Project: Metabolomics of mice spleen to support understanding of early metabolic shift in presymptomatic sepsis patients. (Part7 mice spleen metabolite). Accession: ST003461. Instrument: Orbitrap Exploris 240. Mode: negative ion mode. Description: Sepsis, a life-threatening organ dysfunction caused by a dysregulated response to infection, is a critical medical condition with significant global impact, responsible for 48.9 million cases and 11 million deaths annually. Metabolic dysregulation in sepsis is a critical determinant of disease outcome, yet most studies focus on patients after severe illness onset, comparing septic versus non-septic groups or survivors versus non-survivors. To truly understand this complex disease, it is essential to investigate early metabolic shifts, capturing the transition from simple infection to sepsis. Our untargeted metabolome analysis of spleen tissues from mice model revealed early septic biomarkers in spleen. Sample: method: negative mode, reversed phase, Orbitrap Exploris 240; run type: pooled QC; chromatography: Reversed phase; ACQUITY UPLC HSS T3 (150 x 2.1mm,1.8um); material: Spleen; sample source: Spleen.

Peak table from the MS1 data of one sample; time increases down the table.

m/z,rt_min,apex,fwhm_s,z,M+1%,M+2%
136.863,4.38,7.2e4,5,-,-,-
189.858,4.38,6.0e4,5,-,-,-
395.241,4.39,3.7e5,3,1,18,-
371.006,4.39,3.7e5,2,-,-,-
407.009,4.39,1.4e5,3,-,-,-
137.036,4.39,6.3e4,3,-,-,-
341.984,4.40,4.3e5,3,1,21,55
362.042,4.40,4.0e5,3,1,12,-
352.013,4.40,3.6e5,3,-,-,-
315.204,4.40,2.4e5,3,-,-,-
340.076,4.40,2.2e5,2,-,-,-
524.135,4.40,1.7e5,2,-,-,-
362.011,4.40,9.2e4,3,-,-,-
264.057,4.40,8.7e4,3,-,-,-
354.010,4.40,8.6e4,3,-,-,-
244.130,4.41,5.4e5,3,1,10,-
331.112,4.41,4.3e5,3,1,13,-
345.214,4.41,2.9e5,3,-,-,-
376.079,4.41,1.7e5,3,-,-,-
317.044,4.41,1.7e5,3,-,-,-
488.158,4.41,1.5e5,3,1,34,-
220.130,4.41,1.2e5,3,-,-,-
307.016,4.41,1.2e5,3,-,-,-
452.113,4.41,9.3e4,3,-,-,-
481.217,4.41,9.1e4,3,-,-,-
319.045,4.41,7.6e4,3,-,-,-
143.952,4.41,7.5e4,6,-,-,-
401.215,4.41,7.4e4,4,-,-,-
425.922,4.41,6.5e4,4,-,-,-
312.042,4.41,6.0e4,2,-,-,-
141.936,4.41,5.7e4,4,-,-,-
325.997,4.42,4.0e5,3,1,12,9
461.065,4.42,3.5e5,3,-,-,-
460.058,4.42,2.5e5,3,-,-,-
506.063,4.42,2.5e5,2,-,-,-
232.931,4.42,2.5e5,5,1,16,-
367.000,4.42,2.2e5,3,-,-,-
358.047,4.42,2.0e5,3,-,-,-
497.110,4.42,1.8e5,3,-,-,-
483.928,4.42,1.8e5,3,1,36,-
191.020,4.42,1.8e5,4,-,-,-
188.941,4.42,1.7e5,5,1,16,-
632.179,4.42,1.6e5,3,1,66,-
218.117,4.42,1.6e5,3,-,-,-
243.099,4.42,1.2e5,9,1,13,-
487.082,4.42,1.2e5,3,1,43,23
315.968,4.42,1.1e5,3,-,-,-
305.939,4.42,1.1e5,3,-,-,-
157.931,4.42,9.4e4,6,-,-,-
155.119,4.42,7.4e4,3,-,-,-
175.942,4.42,7.0e4,7,-,-,-
437.922,4.42,5.5e4,3,-,-,-
324.989,4.43,4.5e5,4,-,-,-
215.104,4.43,3.8e5,5,1,9,-
302.136,4.43,3.5e5,3,-,-,-
323.113,4.43,2.8e5,2,-,-,-
229.083,4.43,1.1e5,2,-,-,-
185.947,4.43,8.4e4,5,-,-,-
334.005,4.43,7.7e4,3,-,-,-
370.994,4.43,7.6e4,3,-,-,-
359.230,4.45,1.2e5,2,-,-,-
401.129,4.45,5.9e4,3,-,-,-
386.113,4.45,5.7e4,3,-,-,-
349.988,4.46,4.4e5,3,-,-,-
231.099,4.46,4.2e5,3,-,-,-
339.959,4.46,2.4e5,3,-,-,-
213.088,4.46,2.3e5,3,1,10,-
329.930,4.46,1.2e5,3,-,-,-
731.383,4.46,1.1e5,3,-,-,-
341.956,4.46,9.2e4,3,-,-,-
331.927,4.46,8.5e4,2,-,-,-
303.982,4.46,8.3e4,2,-,-,-
304.990,4.46,7.6e4,3,-,-,-
653.317,4.47,3.7e5,3,1,33,-
217.083,4.47,1.8e5,3,-,-,-
343.210,4.47,7.7e4,3,-,-,-
116.072,4.47,6.2e4,3,-,-,-
364.003,4.48,4.7e5,3,1,14,-
353.974,4.48,3.0e5,3,1,11,34
316.036,4.48,2.2e5,3,-,-,-
306.008,4.48,1.9e5,3,-,-,-
173.093,4.48,1.5e5,3,-,-,-
343.946,4.48,1.5e5,3,-,-,-
274.105,4.48,1.1e5,3,-,-,-
345.943,4.48,1.1e5,3,-,-,-
317.998,4.48,8.4e4,3,-,-,-
408.086,4.48,8.3e4,3,-,-,-
319.006,4.48,7.1e4,3,-,-,-
308.977,4.48,6.9e4,3,-,-,-
344.953,4.48,5.9e4,3,-,-,-
136.910,4.49,1.7e5,7,-,-,-
180.900,4.49,1.5e5,7,-,-,-
170.871,4.49,1.1e5,7,-,-,-
316.163,4.50,4.7e5,3,1,13,-
346.056,4.50,3.3e5,3,-,-,-
332.146,4.50,1.5e5,3,-,-,-
258.182,4.50,9.0e4,3,-,-,-
386.241,4.50,6.1e4,3,-,-,-
464.263,4.51,5.3e5,3,1,25,-
103.040,4.51,3.0e5,2,1,7,-
665.064,4.51,2.3e5,3,-,-,-
354.178,4.51,2.0e5,3,-,-,-
343.995,4.51,1.1e5,21,-,-,-
667.065,4.51,6.5e4,3,-,-,-
633.127,4.51,6.3e4,3,-,-,-
360.141,4.51,5.9e4,2,-,-,-
247.094,4.52,1.3e5,3,-,-,-
219.009,4.52,1.2e5,3,-,-,-
365.975,4.52,9.0e4,3,-,-,-
329.220,4.52,8.7e4,3,-,-,-
260.125,4.52,7.9e4,3,-,-,-
376.003,4.52,7.3e4,3,-,-,-
103.040,4.53,5.2e5,3,1,4,-
227.905,4.53,4.9e5,3,-,-,-
162.839,4.53,3.2e5,7,-,-,-
229.902,4.53,2.9e5,3,-,-,-
160.842,4.53,2.9e5,7,-,-,-
132.868,4.53,2.8e5,7,-,-,-
239.931,4.53,2.2e5,3,-,-,-
134.865,4.53,2.2e5,7,-,-,-
126.881,4.53,1.6e5,7,-,-,-
193.944,4.53,1.4e5,3,-,-,-
203.973,4.53,1.4e5,3,-,-,-
155.874,4.53,1.1e5,7,-,-,-
164.836,4.53,1.1e5,7,-,-,-
128.878,4.53,9.6e4,7,-,-,-
157.872,4.53,8.6e4,7,-,-,-
172.868,4.53,8.0e4,7,-,-,-
187.861,4.53,7.5e4,7,-,-,-
136.863,4.53,7.2e4,7,-,-,-
185.845,4.53,6.6e4,7,-,-,-
238.858,4.53,6.4e4,6,-,-,-
192.936,4.53,6.4e4,3,-,-,-
260.940,4.53,6.1e4,3,-,-,-
315.950,4.53,6.0e4,3,-,-,-
423.248,4.53,5.7e4,4,-,-,-
305.921,4.53,5.5e4,2,-,-,-
215.868,4.55,2.7e5,8,-,-,-
125.873,4.55,2.1e5,8,-,-,-
456.221,4.55,2.0e5,3,1,24,-
373.209,4.55,2.0e5,3,-,-,-
217.866,4.55,1.6e5,8,-,-,-
127.870,4.55,1.5e5,7,-,-,-
387.225,4.55,1.2e5,2,-,-,-
244.130,4.55,1.1e5,3,-,-,-
219.845,4.55,9.7e4,7,-,-,-
207.837,4.55,6.8e4,5,-,-,-
221.843,4.55,6.1e4,5,-,-,-
287.136,4.55,6.0e4,3,-,-,-
429.247,4.56,3.4e5,3,1,17,-
229.874,4.56,1.4e5,9,-,-,-
197.902,4.56,1.1e5,9,-,-,-
250.922,4.56,9.9e4,5,-,-,-
344.031,4.56,9.1e4,3,-,-,-
369.979,4.56,6.3e4,3,-,-,-
334.003,4.56,5.8e4,3,-,-,-
135.902,4.57,5.2e5,9,1,4,33
296.956,4.57,3.8e5,3,1,8,10
108.020,4.57,2.9e5,3,-,-,-
313.959,4.57,2.7e5,3,-,-,-
286.141,4.57,1.9e5,6,1,11,-
239.903,4.57,1.8e5,9,-,-,-
700.383,4.57,1.7e5,3,2,52,-
152.023,4.57,1.4e5,3,-,-,-
163.941,4.57,1.2e5,10,-,-,-
341.954,4.57,1.1e5,3,-,-,-
286.928,4.57,1.0e5,3,-,-,-
250.951,4.57,1.0e5,3,-,-,-
337.960,4.57,9.7e4,3,-,-,-
276.899,4.57,8.7e4,3,-,-,-
303.930,4.57,7.3e4,3,-,-,-
278.896,4.57,5.8e4,3,-,-,-
318.938,4.57,5.6e4,3,-,-,-
414.284,4.58,1.9e5,3,1,22,-
288.120,4.59,1.7e5,3,-,-,-
308.125,4.60,5.0e5,3,-,-,-
395.095,4.60,1.3e5,2,-,-,-
362.051,4.60,1.3e5,3,-,-,-
376.057,4.60,1.0e5,4,-,-,-
395.019,4.60,6.1e4,3,-,-,-
247.094,4.60,5.7e4,5,-,-,-
342.987,4.61,4.8e5,3,-,-,-
187.109,4.61,4.3e5,3,-,-,-
540.043,4.61,3.4e5,3,1,23,-
359.031,4.61,2.8e5,3,-,-,-
302.045,4.61,2.4e5,3,-,-,-
111.020,4.61,2.2e5,3,-,-,-
383.990,4.61,1.9e5,2,-,-,-
407.052,4.61,1.8e5,3,-,-,-
116.929,4.61,1.7e5,31,-,-,-
459.257,4.61,1.1e5,3,-,-,-
244.060,4.61,1.1e5,3,-,-,-
331.036,4.61,1.0e5,3,-,-,-
356.000,4.61,9.4e4,4,-,-,-
564.093,4.61,9.4e4,2,-,-,-
153.030,4.61,9.2e4,3,-,-,-
201.071,4.61,7.8e4,3,-,-,-
357.997,4.61,7.3e4,4,-,-,-
385.989,4.61,7.2e4,4,-,-,-
152.035,4.61,6.5e4,3,-,-,-
311.050,4.61,6.3e4,2,-,-,-
386.241,4.61,6.0e4,5,-,-,-
466.206,4.61,5.8e4,3,-,-,-
381.039,4.61,5.5e4,4,-,-,-
576.020,4.62,2.2e5,3,-,-,-
488.918,4.62,1.3e5,3,-,-,-
405.901,4.62,1.2e5,3,-,-,-
403.904,4.62,1.1e5,3,-,-,-
338.184,4.62,1.1e5,4,-,-,-
580.130,4.62,9.9e4,2,-,-,-
332.959,4.62,7.9e4,3,-,-,-
199.072,4.62,6.9e4,3,-,-,-
437.967,4.62,6.8e4,3,-,-,-
371.921,4.62,6.6e4,3,-,-,-
435.985,4.62,5.5e4,2,-,-,-
275.089,4.63,3.6e5,2,-,-,-
359.109,4.63,1.5e5,3,-,-,-
347.110,4.63,9.9e4,3,-,-,-
343.946,4.63,7.5e4,3,-,-,-
217.083,4.63,5.9e4,5,-,-,-
187.072,4.63,5.5e4,2,-,-,-
103.040,4.64,2.2e5,4,-,-,-
364.003,4.64,1.6e5,3,-,-,-
353.974,4.64,9.0e4,3,-,-,-
112.988,4.64,7.1e4,4,-,-,-
276.102,4.66,4.9e5,3,1,10,-
344.031,4.67,2.8e5,3,-,-,-
345.039,4.67,1.8e5,3,-,-,-
757.915,4.67,1.7e5,3,2,80,-
369.979,4.67,1.3e5,3,-,-,-
334.003,4.67,1.3e5,3,-,-,-
201.124,4.67,1.3e5,3,-,-,-
436.093,4.67,9.5e4,3,-,-,-
130.087,4.67,8.3e4,3,-,-,-
259.094,4.68,5.0e5,3,1,10,-
302.136,4.68,2.6e5,3,-,-,-
286.888,4.68,1.4e5,3,-,-,-
250.911,4.68,1.2e5,3,-,-,-
260.940,4.68,1.1e5,3,-,-,-
162.023,4.68,1.0e5,3,-,-,-
296.917,4.68,8.6e4,3,-,-,-
371.976,4.68,7.0e4,3,-,-,-
502.216,4.68,6.2e4,3,-,-,-
403.068,4.69,3.3e5,3,-,-,-
393.040,4.69,2.5e5,3,-,-,-
372.139,4.69,1.9e5,3,-,-,-
383.011,4.69,1.6e5,3,-,-,-
385.008,4.69,1.1e5,3,-,-,-
358.071,4.69,1.0e5,3,-,-,-
288.885,4.69,9.4e4,3,-,-,-
315.168,4.70,1.6e5,3,-,-,-
332.146,4.70,1.3e5,3,-,-,-
596.295,4.70,1.0e5,3,-,-,-
419.990,4.71,3.7e5,3,-,-,-
263.071,4.71,3.5e5,3,-,-,-
245.060,4.71,2.9e5,3,-,-,-
464.988,4.71,2.7e5,3,-,-,-
404.205,4.71,1.9e5,3,1,20,-
528.352,4.71,1.5e5,3,-,-,-
565.921,4.71,1.5e5,3,-,-,-
454.959,4.71,1.4e5,3,-,-,-
444.930,4.71,1.3e5,3,-,-,-
415.145,4.71,1.0e5,3,-,-,-
564.135,4.71,9.2e4,3,-,-,-
337.129,4.71,7.5e4,3,-,-,-
850.946,4.72,1.6e5,3,-,-,-
304.152,4.72,1.2e5,3,-,-,-
247.963,4.72,9.6e4,4,-,-,-
357.226,4.72,7.0e4,3,-,-,-
237.934,4.72,6.3e4,3,-,-,-
201.088,4.73,4.2e5,3,1,12,-
161.046,4.73,2.9e5,3,-,-,-
213.124,4.73,1.9e5,3,-,-,-
403.105,4.73,1.1e5,3,-,-,-
486.219,4.74,4.1e5,3,-,-,-
102.949,4.74,3.5e5,11,-,-,-
372.225,4.74,2.6e5,3,-,-,-
435.221,4.74,2.4e5,3,-,-,-
418.231,4.74,1.9e5,3,-,-,-
340.199,4.74,1.7e5,3,-,-,-
261.109,4.74,1.5e5,3,-,-,-
666.231,4.74,7.8e4,3,-,-,-
417.032,4.74,7.1e4,3,1,28,-
217.083,4.74,6.9e4,4,-,-,-
414.247,4.74,5.5e4,4,-,-,-
552.166,4.76,5.5e5,3,-,-,-
345.128,4.76,3.5e5,3,-,-,-
235.120,4.76,2.7e5,3,-,-,-
437.089,4.76,2.7e5,4,1,22,-
331.060,4.76,2.7e5,3,-,-,-
381.139,4.76,2.7e5,3,-,-,-
321.031,4.76,2.2e5,3,-,-,-
330.052,4.76,2.1e5,3,-,-,-
267.146,4.76,2.0e5,3,-,-,-
427.060,4.76,1.6e5,3,-,-,-
392.091,4.76,1.6e5,3,1,27,23
320.023,4.76,1.6e5,3,-,-,-
475.205,4.76,1.5e5,3,-,-,-
613.198,4.76,1.4e5,3,-,-,-
347.104,4.76,1.3e5,3,-,-,-
348.008,4.76,1.2e5,3,-,-,-
333.060,4.76,1.2e5,3,-,-,-
257.131,4.76,1.1e5,3,-,-,-
337.980,4.76,1.1e5,3,-,-,-
374.062,4.76,1.0e5,3,-,-,-
316.152,4.76,9.1e4,4,-,-,-
363.084,4.76,8.7e4,3,-,-,-
364.033,4.76,7.0e4,3,-,-,-
379.007,4.76,7.0e4,3,-,-,-
538.022,4.76,6.9e4,3,-,-,-
429.057,4.76,6.6e4,3,-,-,-
444.045,4.76,6.4e4,3,-,-,-
354.005,4.76,6.2e4,3,-,-,-
335.056,4.76,6.0e4,3,-,-,-
299.123,4.76,5.7e4,3,-,-,-
603.338,4.77,2.4e5,3,-,-,-
359.993,4.77,7.3e4,3,-,-,-
434.016,4.77,5.7e4,3,-,-,-
155.874,4.78,1.7e5,11,-,-,-
346.056,4.78,1.2e5,2,-,-,-
134.988,4.78,8.0e4,38,-,-,-
349.868,4.78,7.9e4,33,-,-,-
189.858,4.78,6.9e4,17,-,-,-
339.838,4.78,6.9e4,41,-,-,-
132.868,4.79,2.8e5,17,-,-,-
172.868,4.79,1.1e5,21,-,-,-
485.237,4.79,8.7e4,3,1,25,-
197.890,4.79,6.7e4,15,-,-,-
288.157,4.79,5.9e4,3,-,-,-
153.900,4.79,5.5e4,12,-,-,-
301.131,4.80,3.7e5,3,1,27,-
251.053,4.80,1.9e5,3,-,-,-
375.918,4.80,1.4e5,4,-,-,-
274.141,4.80,1.4e5,3,-,-,-
339.941,4.80,1.2e5,4,-,-,-
318.167,4.80,1.1e5,3,-,-,-
377.915,4.80,9.8e4,4,-,-,-
349.970,4.80,8.2e4,4,-,-,-
346.162,4.81,1.1e5,3,-,-,-
420.974,4.81,9.8e4,3,-,-,-
288.120,4.82,1.8e5,3,-,-,-
240.099,4.82,1.5e5,3,-,-,-
286.104,4.82,1.0e5,3,-,-,-
373.209,4.82,9.0e4,3,-,-,-
587.244,4.82,6.8e4,3,-,-,-
354.092,4.82,6.7e4,3,-,-,-
465.787,4.82,6.0e4,19,1,41,-
461.909,4.82,5.7e4,3,-,-,-
886.465,4.83,3.6e5,3,2,92,-
134.865,4.83,2.2e5,17,-,-,-
244.130,4.83,2.0e5,4,1,12,-
831.422,4.83,1.2e5,3,1,30,-
286.189,4.83,9.2e4,3,-,-,-
136.863,4.83,8.6e4,24,-,-,-
257.914,4.83,8.5e4,21,-,-,-
123.902,4.83,7.7e4,14,-,-,-
511.793,4.83,7.0e4,22,-,-,-
345.178,4.83,6.5e4,4,-,-,-
215.868,4.84,4.8e5,13,-,-,-
217.866,4.84,3.2e5,13,-,-,-
382.173,4.84,2.9e5,3,1,21,-
127.870,4.84,2.6e5,11,-,-,-
137.899,4.84,2.4e5,20,-,-,-
197.902,4.84,1.9e5,14,-,-,-
207.837,4.84,1.4e5,11,-,-,-
205.840,4.84,1.3e5,11,-,-,-
221.842,4.84,1.0e5,11,-,-,-
402.236,4.84,6.5e4,3,-,-,-
197.808,4.84,6.2e4,4,-,-,-
199.899,4.84,6.0e4,14,-,-,-
163.847,4.84,6.0e4,3,-,-,-
257.819,4.84,5.6e4,11,-,-,-
187.861,4.86,1.1e5,18,-,-,-
628.270,4.86,9.5e4,2,-,-,-
414.247,4.86,8.4e4,3,-,-,-
238.858,4.86,7.6e4,15,-,-,-
277.086,4.87,3.9e5,4,1,14,-
231.099,4.87,3.8e5,3,1,12,-
199.072,4.87,1.0e5,3,-,-,-
408.026,4.87,6.6e4,3,-,-,-
343.199,4.88,2.2e5,2,-,-,-
258.146,4.88,1.9e5,3,-,-,-
393.040,4.88,1.7e5,3,1,22,-
888.445,4.88,1.2e5,2,-,-,-
515.146,4.88,1.1e5,3,-,-,-
561.152,4.88,9.7e4,3,-,-,-
730.365,4.89,4.2e5,3,1,37,9
429.016,4.89,1.1e5,3,-,-,-
438.211,4.89,1.1e5,3,-,-,-
431.013,4.89,7.5e4,3,-,-,-
403.068,4.89,6.1e4,3,-,-,-
223.902,4.89,5.7e4,15,-,-,-
125.873,4.90,4.1e5,14,-,-,-
227.894,4.90,2.8e5,20,-,-,-
601.248,4.90,2.3e5,3,-,-,-
126.881,4.90,2.0e5,21,-,-,-
302.172,4.90,1.7e5,3,-,-,-
219.845,4.90,1.4e5,13,-,-,-
329.183,4.90,1.4e5,3,-,-,-
128.878,4.90,1.3e5,22,-,-,-
